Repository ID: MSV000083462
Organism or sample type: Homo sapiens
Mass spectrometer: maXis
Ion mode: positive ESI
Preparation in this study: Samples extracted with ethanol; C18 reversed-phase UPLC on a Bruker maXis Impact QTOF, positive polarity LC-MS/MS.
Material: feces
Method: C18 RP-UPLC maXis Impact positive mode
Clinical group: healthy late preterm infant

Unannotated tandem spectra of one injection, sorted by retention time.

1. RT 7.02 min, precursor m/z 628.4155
masses = { 89.063,121.069,133.091,147.086,177.118,247.214,291.242,407.220,451.246,495.275 };
heights = { 67,37,100,25,49,68,46,33,35,29 };

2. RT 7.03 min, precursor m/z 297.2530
masses = { 81.074,93.074,95.089,107.089,109.106,121.106,135.122,155.149,169.128,170.132 };
heights = { 30,10,38,8,20,8,13,29,100,10 };

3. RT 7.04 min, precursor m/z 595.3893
masses = { 89.063,121.069,133.091,177.118,247.215,291.242,592.371,592.872,593.374,595.380 };
heights = { 7,7,12,6,7,4,19,13,8,100 };

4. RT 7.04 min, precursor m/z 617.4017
masses = { 89.063,121.068,133.091,177.118,247.214,319.237,614.385,614.886,615.389,617.394 };
heights = { 8,7,13,6,8,9,22,14,8,100 };

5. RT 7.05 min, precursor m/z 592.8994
masses = { 89.063,121.069,133.091,144.083,165.097,177.119,247.215,291.242,407.217,451.246 };
heights = { 68,59,100,28,26,49,67,37,24,30 };

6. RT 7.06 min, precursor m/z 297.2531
masses = { 81.074,93.073,95.089,107.089,109.106,135.122,155.149,169.128,169.166,183.145 };
heights = { 36,14,46,11,27,17,27,100,17,40 };

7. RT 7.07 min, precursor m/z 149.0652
masses = { 77.043,95.052,105.040,106.045,149.065 };
heights = { 18,25,100,7,18 };

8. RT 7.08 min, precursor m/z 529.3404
masses = { 89.063,121.070,133.091,147.086,177.118,247.215,526.329,526.833,527.333,529.339 };
heights = { 9,11,13,4,5,7,22,19,10,100 };

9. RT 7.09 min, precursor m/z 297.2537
masses = { 81.073,95.089,109.106,121.105,135.122,169.129,169.165,183.145,184.147,251.246 };
heights = { 17,30,16,7,8,8,31,100,8,14 };

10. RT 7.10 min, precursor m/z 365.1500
masses = { 105.038,179.008,243.108,365.150 };
heights = { 5,5,8,100 };

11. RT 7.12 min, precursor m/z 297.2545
masses = { 81.073,93.074,95.090,107.090,109.106,121.106,135.122,153.134,169.166,183.145 };
heights = { 29,40,38,30,35,26,45,100,28,86 };

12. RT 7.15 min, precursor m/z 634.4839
masses = { 89.065,121.071,133.092,165.100,177.121,247.217,291.246,337.121,338.124,617.458 };
heights = { 36,20,60,16,31,53,56,100,18,16 };

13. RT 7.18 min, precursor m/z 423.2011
masses = { 105.040,163.062,301.157,302.162,339.235,353.213,371.228,420.304,421.307,423.201 };
heights = { 2,3,35,6,1,1,3,25,6,100 };

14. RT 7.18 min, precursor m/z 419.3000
masses = { 105.039,142.067,163.085,164.088,171.073,293.152,301.157,353.219,371.230,419.300 };
heights = { 6,1,12,2,1,3,5,1,1,100 };

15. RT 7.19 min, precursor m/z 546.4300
masses = { 89.065,121.071,133.092,165.099,177.121,247.219,291.247,337.126,529.405,543.415 };
heights = { 56,68,88,33,44,100,81,34,38,34 };

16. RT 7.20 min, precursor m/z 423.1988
masses = { 105.038,163.084,180.998,301.156,302.158,353.216,371.230,420.300,421.308,423.199 };
heights = { 3,2,3,34,7,2,4,30,9,100 };

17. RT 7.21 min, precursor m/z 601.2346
masses = { 89.064,133.093,233.090,365.153,381.113,382.117,479.191,480.194,599.385,601.235 };
heights = { 2,4,18,2,22,4,9,3,4,100 };

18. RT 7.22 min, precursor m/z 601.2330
masses = { 89.064,133.092,233.089,234.094,381.112,382.115,479.190,480.194,599.385,601.233 };
heights = { 2,3,17,2,18,4,14,4,3,100 };

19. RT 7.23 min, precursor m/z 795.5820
masses = { 89.065,133.092,177.121,792.635,793.565,795.583 };
heights = { 1,2,1,1,1,100 };

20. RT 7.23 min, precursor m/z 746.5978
masses = { 85.106,89.064,133.092,177.120,221.150,265.176,315.302,729.571,730.572,746.599 };
heights = { 9,38,100,49,11,7,10,24,12,56 };

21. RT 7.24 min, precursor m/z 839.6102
masses = { 89.064,133.092,177.121,835.664,836.661,837.595,839.611 };
heights = { 1,2,1,1,1,1,100 };

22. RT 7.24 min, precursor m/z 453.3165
masses = { 89.064,133.092,205.060,251.067,277.109,428.794,450.306,450.808,451.311,453.315 };
heights = { 15,13,6,12,5,4,57,48,16,100 };

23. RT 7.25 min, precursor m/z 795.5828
masses = { 89.064,133.093,177.120,793.566,795.583 };
heights = { 1,1,1,1,100 };

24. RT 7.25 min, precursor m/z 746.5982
masses = { 85.106,89.064,113.137,133.092,177.120,221.148,315.303,729.570,730.580,746.598 };
heights = { 12,45,9,100,62,22,11,30,12,66 };

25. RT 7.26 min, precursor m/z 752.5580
masses = { 749.537,752.557 };
heights = { 2,100 };

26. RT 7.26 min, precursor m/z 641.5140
masses = { 85.106,89.064,117.096,133.092,134.096,163.084,177.121,221.149,261.232,639.436 };
heights = { 13,56,7,100,8,9,43,10,9,86 };

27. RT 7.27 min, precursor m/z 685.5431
masses = { 85.107,87.048,89.064,127.153,133.092,134.096,177.120,221.148,261.232,683.465 };
heights = { 12,9,72,8,100,11,60,17,7,45 };

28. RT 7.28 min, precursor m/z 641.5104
masses = { 71.089,85.105,87.048,89.064,111.122,133.091,177.119,221.148,261.232,639.434 };
heights = { 6,15,7,67,6,100,40,10,10,47 };

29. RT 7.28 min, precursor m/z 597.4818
masses = { 85.105,89.063,133.092,149.065,163.082,177.119,233.088,381.109,479.188,595.407 };
heights = { 15,54,100,23,22,40,29,22,16,54 };

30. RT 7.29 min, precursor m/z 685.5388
masses = { 85.106,89.064,113.137,117.095,131.075,133.091,177.119,221.147,271.273,683.467 };
heights = { 13,54,8,9,7,100,39,11,7,20 };

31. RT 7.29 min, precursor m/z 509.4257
masses = { 71.091,85.104,89.063,133.092,177.119,283.185,327.217,333.203,340.233,507.350 };
heights = { 10,10,47,57,24,5,5,4,7,100 };

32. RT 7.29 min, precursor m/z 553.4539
masses = { 85.105,89.064,111.122,127.154,133.091,177.120,221.147,327.212,371.242,551.377 };
heights = { 17,70,8,7,100,44,10,6,8,75 };

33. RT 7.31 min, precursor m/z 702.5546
masses = { 85.104,89.063,133.089,177.116,221.143,271.270,315.300,685.529,686.530,702.554 };
heights = { 13,52,100,57,15,11,9,25,11,51 };

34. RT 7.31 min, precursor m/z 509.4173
masses = { 71.088,85.104,89.062,133.089,134.094,177.117,274.187,283.183,327.214,507.341 };
heights = { 8,25,69,94,6,33,6,6,7,100 };

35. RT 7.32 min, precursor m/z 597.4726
masses = { 71.088,85.104,89.062,113.135,127.150,133.089,177.116,221.144,415.265,595.397 };
heights = { 8,14,64,6,5,100,40,10,9,15 };

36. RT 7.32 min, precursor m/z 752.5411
masses = { 751.538,752.542 };
heights = { 100,39 };

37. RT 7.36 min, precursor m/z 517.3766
masses = { 89.061,133.087,177.115,296.198,515.368,517.379 };
heights = { 1,1,1,1,1,100 };

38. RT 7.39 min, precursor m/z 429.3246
masses = { 89.061,133.088,207.057,233.075,251.083,274.184,277.099,309.283,406.265,429.325 };
heights = { 1,1,1,1,1,1,2,1,1,100 };

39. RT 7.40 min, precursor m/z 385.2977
masses = { 161.067,207.056,230.155,233.071,251.083,277.100,321.126,362.238,362.740,385.298 };
heights = { 2,2,1,2,3,3,1,3,1,100 };

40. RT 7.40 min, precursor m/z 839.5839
masses = { 89.061,133.088,177.113,835.622,836.632,839.584 };
heights = { 1,1,1,1,1,100 };

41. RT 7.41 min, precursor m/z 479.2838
masses = { 133.088,137.002,191.013,200.997,219.008,220.012,237.019,275.071,293.083,349.146 };
heights = { 6,45,19,10,100,8,9,8,10,8 };

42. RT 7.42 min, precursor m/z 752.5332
masses = { 751.530,752.534 };
heights = { 100,40 };

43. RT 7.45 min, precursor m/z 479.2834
masses = { 133.088,137.002,191.013,200.997,219.008,220.011,237.019,275.072,293.082,349.146 };
heights = { 9,47,16,9,100,8,11,6,10,6 };

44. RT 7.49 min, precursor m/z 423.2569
masses = { 134.986,152.997,154.000,162.981,163.985,180.992,181.996,199.003,237.056,255.067 };
heights = { 13,44,1,36,1,100,5,14,4,1 };

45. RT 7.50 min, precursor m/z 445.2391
masses = { 179.070,259.038,315.101,333.112,343.169,371.165,389.176,390.180,443.341,445.239 };
heights = { 14,12,16,9,4,3,21,4,100,46 };

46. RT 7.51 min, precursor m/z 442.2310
masses = { 177.031,179.070,180.992,217.977,259.038,315.101,333.112,343.170,371.165,389.176 };
heights = { 15,73,45,17,62,76,47,19,16,100 };

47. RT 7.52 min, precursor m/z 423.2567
masses = { 134.986,152.997,154.000,162.981,163.985,180.992,181.995,199.003,237.056,311.129 };
heights = { 12,47,2,36,2,100,4,15,4,1 };

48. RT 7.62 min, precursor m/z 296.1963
masses = { 161.066,163.030,183.081,205.094,207.057,225.067,233.071,251.083,277.100,296.198 };
heights = { 38,33,34,53,76,26,51,79,47,100 };

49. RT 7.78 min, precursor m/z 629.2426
masses = { 89.062,133.087,177.113,261.113,325.202,409.130,410.133,507.204,508.212,629.243 };
heights = { 5,10,6,27,9,27,6,13,4,100 };

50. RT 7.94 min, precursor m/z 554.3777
masses = { 117.092,133.087,175.134,331.215,447.302,505.332,551.374,551.871,552.384,554.379 };
heights = { 2,2,1,1,2,1,4,1,2,100 };

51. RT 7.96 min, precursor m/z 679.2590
masses = { 133.085,289.252,337.107,338.108,365.139,366.142,367.146,647.422,677.248,677.488 };
heights = { 2,3,51,11,100,23,3,3,1,48 };

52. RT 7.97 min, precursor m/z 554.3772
masses = { 89.062,117.092,133.088,175.132,389.253,447.293,505.335,551.379,551.867,554.378 };
heights = { 3,2,2,2,3,3,2,9,3,100 };

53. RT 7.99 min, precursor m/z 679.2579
masses = { 133.089,289.257,333.281,337.108,338.112,339.116,365.139,366.142,367.144,677.489 };
heights = { 1,1,1,45,11,1,100,26,3,41 };

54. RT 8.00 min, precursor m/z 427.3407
masses = { 95.088,135.119,243.174,273.221,311.297,353.290,381.319,382.325,425.349,427.339 };
heights = { 5,3,4,10,7,4,41,13,3,100 };

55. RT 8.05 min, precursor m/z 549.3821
masses = { 115.076,337.108,338.110,545.400,546.306,546.345,546.411,547.366,547.411,549.381 };
heights = { 3,10,3,1,1,1,12,7,5,100 };

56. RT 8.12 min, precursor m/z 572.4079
masses = { 117.092,175.133,233.177,255.158,261.112,337.108,338.110,365.140,389.252,569.401 };
heights = { 40,26,11,16,61,100,12,34,17,16 };

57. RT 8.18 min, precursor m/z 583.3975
masses = { 117.092,175.136,267.158,389.253,447.300,505.338,580.389,580.893,581.388,583.398 };
heights = { 3,1,1,1,1,2,3,1,1,100 };

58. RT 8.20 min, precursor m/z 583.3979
masses = { 117.091,175.134,277.071,313.204,447.293,563.381,580.390,580.889,581.390,583.398 };
heights = { 3,3,2,2,3,2,3,2,1,100 };

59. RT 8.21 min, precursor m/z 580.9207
masses = { 180.990,199.001,219.007,235.002,237.053,244.986,262.997,264.001,319.061,449.198 };
heights = { 46,8,8,35,9,17,100,12,17,8 };

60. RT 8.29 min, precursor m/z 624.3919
masses = { 180.991,235.002,262.996,393.972,449.197,475.997,477.992,540.010,558.023,622.034 };
heights = { 4,2,9,2,2,2,4,10,4,100 };
